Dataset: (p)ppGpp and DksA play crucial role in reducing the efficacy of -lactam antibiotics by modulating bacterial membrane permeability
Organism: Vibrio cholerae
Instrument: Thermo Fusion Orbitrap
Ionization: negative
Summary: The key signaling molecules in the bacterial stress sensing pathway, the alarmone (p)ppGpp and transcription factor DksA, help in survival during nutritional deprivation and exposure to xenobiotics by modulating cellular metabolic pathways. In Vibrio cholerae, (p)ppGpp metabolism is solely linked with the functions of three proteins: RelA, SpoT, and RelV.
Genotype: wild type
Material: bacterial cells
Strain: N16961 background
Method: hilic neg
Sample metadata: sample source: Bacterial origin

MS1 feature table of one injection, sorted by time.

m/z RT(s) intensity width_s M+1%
453.994 294 5.8e3 12 -
413.976 294 5.7e3 14 -
454.700 294 5.5e3 7 -
436.729 294 5.2e3 7 -
314.885 294 5.1e3 9 -
177.845 294 4.9e3 20 -
338.109 296 5.1e4 9 -
99.009 296 4.7e4 12 -
380.062 296 3.4e4 19 -
277.861 296 2.2e4 9 -
228.908 296 2.2e4 11 -
400.111 296 2.1e4 9 -
273.002 296 1.9e4 7 -
217.971 296 1.4e4 12 -
192.949 296 1.3e4 11 -
257.028 296 1.1e4 7 -
238.937 296 1.1e4 7 -
297.083 296 8.9e3 9 -
230.905 296 8.6e3 7 -
340.814 296 8.6e3 11 -
474.044 296 7.9e3 7 -
264.885 296 6.9e3 11 -
464.023 296 6.9e3 14 -
395.988 296 6.7e3 18 -
203.104 296 6.1e3 9 -
125.035 296 5.0e3 14 -
187.072 299 2.1e4 7 -
539.995 299 1.6e4 9 -
85.029 299 1.5e4 37 -
338.953 299 1.3e4 14 -
502.039 299 1.2e4 11 -
613.928 299 1.1e4 7 -
615.925 299 9.7e3 9 -
704.493 299 7.0e3 18 -
688.519 299 6.7e3 21 -
410.760 299 5.1e3 7 -
132.057 299 4.9e3 34 -
406.765 301 4.3e4 20 -
314.862 301 2.7e4 20 -
478.701 301 1.7e4 20 -
300.997 301 1.6e4 14 -
464.724 301 1.5e4 18 -
428.106 301 1.3e4 12 -
466.062 301 1.2e4 9 -
628.563 301 9.6e3 20 -
466.721 301 9.0e3 21 -
630.560 301 8.4e3 21 -
152.986 301 6.9e3 7 -
650.040 301 6.8e3 7 -
558.625 301 6.6e3 18 -
704.629 301 6.3e3 12 -
120.057 301 4.9e3 18 -
404.768 303 3.5e4 20 -
307.853 303 2.4e4 11 -
390.791 303 2.3e4 18 -
220.944 303 2.3e4 14 -
200.056 303 2.1e4 9 -
410.969 303 2.0e4 7 -
628.699 303 1.7e4 11 -
244.940 303 1.6e4 11 -
200.950 303 1.5e4 11 -
556.764 303 1.2e4 11 -
353.953 303 1.0e4 9 -
624.858 303 9.4e3 7 -
260.898 303 8.5e3 12 -
536.659 303 7.7e3 16 -
762.587 303 7.1e3 12 -
834.658 303 7.1e3 7 -
357.854 303 7.1e3 18 -
204.970 303 5.9e3 9 -
121.039 303 5.4e3 94 -
760.590 303 5.2e3 14 -
240.929 305 4.8e4 16 -
313.018 305 4.4e4 9 -
166.996 305 3.5e4 11 -
588.882 305 3.5e4 9 18
269.879 305 3.2e4 11 -
552.769 305 3.0e4 12 -
554.766 305 2.9e4 12 -
462.862 305 2.6e4 11 -
271.876 305 2.5e4 11 -
512.969 305 2.4e4 7 -
305.856 305 2.4e4 11 -
480.834 305 2.4e4 12 -
572.907 305 2.4e4 9 -
626.837 305 2.1e4 9 -
202.973 305 2.0e4 14 -
734.903 305 1.9e4 7 -
534.951 305 1.9e4 9 -
538.792 305 1.8e4 12 -
772.859 305 1.6e4 7 -
610.863 305 1.5e4 9 -
242.926 305 1.5e4 16 -
662.815 305 1.3e4 7 -
356.948 305 1.3e4 11 -
626.701 305 1.3e4 11 -
552.923 305 1.2e4 7 -
514.813 305 1.1e4 11 -
516.810 305 1.1e4 9 -
610.728 305 1.0e4 12 -
373.959 305 1.0e4 11 -
657.711 305 9.4e3 21 -
630.696 305 9.3e3 11 -
309.850 305 9.2e3 9 -
756.886 305 8.9e3 7 -
372.956 305 8.8e3 7 -
250.958 305 8.6e3 11 -
684.796 305 8.1e3 7 -
274.141 305 7.9e3 7 -
646.841 305 7.2e3 7 -
520.821 305 6.6e3 7 -
364.909 305 6.1e3 11 -
429.021 306 4.2e4 7 -
266.932 306 2.8e4 11 -
280.947 306 2.7e4 12 -
201.802 306 2.3e4 30 -
466.977 306 2.3e4 9 -
316.859 306 2.2e4 16 -
536.795 306 1.9e4 12 -
440.880 306 1.4e4 11 -
245.966 306 1.3e4 14 -
464.860 306 1.3e4 11 -
612.725 306 1.2e4 12 -
283.922 306 1.1e4 16 -
686.657 306 1.1e4 12 -
702.632 306 1.1e4 14 -
193.816 306 8.9e3 34 -
614.723 306 8.4e3 9 -
229.992 306 7.9e3 14 -
688.655 306 7.9e3 9 -
264.973 306 7.7e3 7 -
441.752 306 7.5e3 9 -
778.561 306 6.8e3 12 -
540.790 306 6.4e3 9 -
136.893 306 6.2e3 25 -
776.564 306 6.1e3 11 -
700.634 306 5.1e3 11 -
356.877 306 4.9e3 11 -
318.976 308 2.4e4 9 -
408.763 308 2.1e4 18 -
334.830 308 1.9e4 16 -
388.794 308 1.8e4 18 -
228.937 308 1.1e4 21 -
354.880 308 9.1e3 18 -
340.864 308 7.3e3 11 -
225.942 308 7.0e3 9 -
552.633 308 6.0e3 14 -
480.698 310 2.7e4 20 -
482.695 310 1.7e4 21 -
556.628 310 1.4e4 20 -
538.657 310 1.2e4 18 -
271.927 310 1.1e4 14 -
392.789 310 1.0e4 20 -
540.654 310 9.7e3 18 -
462.726 310 9.2e3 16 -
614.586 310 6.7e3 20 -
473.218 310 6.2e3 89 -
762.452 310 5.1e3 20 -
554.631 312 1.4e4 20 -
612.589 312 9.2e3 12 -
484.693 312 6.9e3 18 -
268.793 312 5.6e3 23 -
632.558 312 5.6e3 14 -
179.842 312 5.1e3 36 -
500.658 313 3.4e4 28 42
98.967 313 1.6e4 41 -
217.119 313 1.6e4 9 -
240.793 313 9.2e3 30 -
150.042 313 9.0e3 16 -
164.839 313 8.8e3 9 -
189.040 313 7.3e3 7 -
194.906 313 6.6e3 20 -
263.890 313 6.4e3 53 -
538.522 313 6.1e3 14 -
386.666 313 5.7e3 23 -
164.836 315 5.0e4 16 -
258.764 315 4.2e4 30 -
155.866 315 3.6e4 60 -
334.694 315 3.5e4 27 -
215.067 315 3.4e4 9 -
256.767 315 3.4e4 28 -
220.971 315 2.8e4 21 -
330.700 315 2.6e4 25 -
119.947 315 2.6e4 18 -
316.723 315 2.5e4 16 -
260.762 315 2.4e4 34 -
259.816 315 2.4e4 12 -
112.896 315 2.3e4 50 -
106.041 315 2.1e4 18 -
318.720 315 1.8e4 21 -
406.630 315 1.8e4 23 -
336.692 315 1.6e4 23 -
222.968 315 1.2e4 12 -
484.557 315 1.2e4 12 -
540.518 315 1.1e4 11 -
261.893 315 1.1e4 16 -
556.492 315 1.1e4 16 -
146.966 315 1.0e4 18 -
690.381 315 1.0e4 11 -
404.632 315 1.0e4 11 -
161.842 315 9.8e3 11 -
464.588 315 9.8e3 7 -
121.944 315 9.4e3 23 -
466.585 315 9.1e3 12 -
410.624 315 8.8e3 19 -
704.357 315 8.3e3 19 -
347.077 315 8.1e3 23 -
320.717 315 8.0e3 14 -
542.515 315 7.8e3 11 -
614.451 315 7.5e3 16 -
117.929 315 7.2e3 21 -
392.653 315 7.1e3 26 -
244.788 315 6.8e3 29 -
266.796 315 6.6e3 14 -
177.845 315 6.5e3 14 -
632.422 315 6.4e3 19 -
154.869 315 6.3e3 25 -
630.425 315 6.1e3 14 -
202.960 315 6.0e3 9 -
157.863 315 6.0e3 39 -
616.449 315 5.9e3 9 -
125.035 315 5.1e3 11 -
332.697 317 4.6e4 25 -
221.976 317 2.8e4 14 -
127.040 317 1.7e4 11 -
258.146 317 1.6e4 9 -
143.915 317 1.6e4 46 -
482.560 317 1.5e4 18 -
480.562 317 1.5e4 14 -
311.100 317 1.5e4 11 -
314.726 317 1.3e4 18 -
171.030 317 1.2e4 11 -
137.918 317 1.0e4 23 -
242.790 317 1.0e4 30 -
158.847 317 1.0e4 16 -
247.041 317 9.8e3 9 -
554.495 317 8.3e3 14 -
558.489 317 8.2e3 12 -
706.355 317 7.0e3 9 -
468.582 317 7.0e3 14 -
375.070 317 6.9e3 12 -
218.960 317 6.8e3 53 -
688.384 317 6.6e3 13 -
390.655 317 6.6e3 30 -
213.125 317 6.1e3 32 -
686.387 317 5.9e3 9 -
486.554 317 5.7e3 11 -
173.004 317 5.7e3 14 -
262.759 317 5.5e3 37 -
166.861 317 5.0e3 32 -
628.428 317 4.9e3 9 -
135.921 319 3.3e4 25 -
232.976 319 2.7e4 67 -
246.021 319 1.8e4 14 -
206.002 319 1.5e4 13 -
232.005 319 1.2e4 13 -
382.139 319 1.0e4 9 -
223.973 319 9.3e3 9 -
388.664 319 8.9e3 21 -
188.972 319 8.6e3 53 -
96.922 319 8.6e3 25 -
233.022 319 7.3e3 7 -
298.757 319 7.3e3 23 -
208.935 319 6.9e3 25 -
486.641 319 6.6e3 18 -
372.690 319 6.3e3 46 -
415.220 319 6.1e3 9 -
209.067 319 6.0e3 13 -
462.597 319 5.9e3 9 -
170.911 319 5.8e3 43 -
100.040 319 5.4e3 11 -
448.620 319 5.1e3 13 -
314.731 321 1.2e4 48 -
514.673 321 9.2e3 36 53
390.661 321 6.5e3 41 -
134.926 321 5.9e3 18 -
857.480 321 5.7e3 9 -
302.867 321 5.7e3 26 -
172.958 321 5.5e3 9 -
85.004 321 5.0e3 69 -
156.067 321 4.9e3 14 -
522.671 322 1.3e4 21 54
302.840 322 9.3e3 18 -
452.703 322 7.9e3 7 -
221.852 322 7.7e3 23 -
279.858 322 6.6e3 7 -
296.760 322 6.0e3 16 -
272.874 322 5.7e3 44 -
472.607 322 5.2e3 11 -
358.199 324 4.6e4 11 19
91.004 324 2.6e4 82 -
165.041 324 1.1e4 66 -
187.010 324 1.0e4 50 -
324.914 324 9.9e3 41 -
304.838 324 7.2e3 9 -
178.943 324 7.1e3 41 -
328.107 324 6.7e3 7 -
174.978 324 6.6e3 18 -
220.996 324 5.9e3 46 -
299.099 324 5.8e3 9 -
376.773 324 5.4e3 9 -
252.952 324 5.0e3 11 -
296.934 326 3.3e4 7 -
370.867 326 2.0e4 7 -
298.932 326 1.6e4 7 -
244.068 326 1.5e4 9 -
228.908 326 1.5e4 11 -
372.864 326 1.4e4 9 -
143.978 326 1.2e4 62 -
258.978 326 1.1e4 7 -
446.797 326 1.1e4 7 -
219.855 326 7.3e3 41 -
402.117 326 7.0e3 11 -
126.056 326 5.3e3 11 -
204.034 328 2.0e4 9 -
145.050 328 1.8e4 11 -
513.666 328 1.1e4 12 -
261.979 328 7.2e3 18 -
297.083 328 6.6e3 11 -
226.937 328 5.9e3 30 -
328.125 328 5.6e3 9 -
388.818 328 5.0e3 25 -
158.127 328 5.0e3 44 -
111.020 329 4.6e4 18 -
237.092 329 4.6e4 7 -
477.173 329 3.2e4 7 18
958.518 329 2.2e4 11 95
314.885 329 1.5e4 28 -
220.015 329 1.1e4 11 -
219.978 329 9.4e3 20 -
244.023 329 7.4e3 12 -
260.980 329 7.2e3 9 -
494.639 329 6.4e3 12 -
198.075 329 5.8e3 9 -
326.110 331 3.8e4 11 -
214.049 331 2.2e4 9 -
296.135 331 1.3e4 7 -
280.812 331 1.3e4 36 -
190.004 331 1.1e4 9 -
200.033 331 1.0e4 9 -
310.994 331 9.8e3 30 -
924.487 331 8.0e3 7 91
284.806 331 6.5e3 32 -
128.072 331 6.4e3 12 -
358.739 331 6.4e3 23 -
288.966 331 5.7e3 11 -
412.862 331 5.4e3 32 -
206.879 331 5.4e3 21 -
163.040 331 5.4e3 34 -
388.940 331 5.3e3 7 -
323.039 331 5.1e3 7 -
386.943 331 5.0e3 9 -
239.077 333 4.2e4 14 -
225.062 333 3.2e4 14 -
359.120 333 2.3e4 11 -
240.952 333 1.4e4 28 -
304.856 333 1.2e4 25 -
338.929 333 9.6e3 41 -
230.923 333 9.3e3 12 -
168.914 333 8.8e3 46 -
306.854 333 8.5e3 37 -
216.051 333 8.2e3 12 -
356.741 333 7.8e3 34 -
362.898 333 7.5e3 11 -
216.908 333 7.4e3 30 -
380.786 333 7.1e3 14 -
124.007 333 6.8e3 9 -
378.789 333 6.4e3 14 -
340.768 333 6.2e3 11 -
313.010 333 5.9e3 12 -
258.982 333 5.6e3 12 -
367.106 333 5.1e3 9 -
402.833 333 5.0e3 23 -
131.035 335 3.3e4 11 -
253.999 335 1.7e4 7 -
360.130 335 1.5e4 9 -
282.809 335 1.3e4 21 -
337.055 335 1.1e4 12 -
227.033 335 9.3e3 35 -
328.901 335 9.0e3 32 -
278.044 335 8.9e3 7 -
224.166 335 8.4e3 121 -
364.895 335 8.1e3 9 -
203.023 335 6.8e3 59 -
222.062 335 6.8e3 12 -
125.024 335 6.7e3 11 -
224.978 335 5.1e3 32 -
193.035 335 4.9e3 14 -
212.981 337 2.4e4 7 -
198.965 337 8.2e3 7 -
352.945 337 7.8e3 28 -
231.979 337 5.6e3 41 -
330.898 337 5.4e3 12 -
128.959 338 4.7e4 21 -
344.183 338 4.0e4 9 -
144.973 338 2.6e4 69 -
169.877 338 1.1e4 28 -
212.033 338 9.0e3 9 -
318.976 338 8.1e3 7 -
205.083 340 1.4e4 11 -
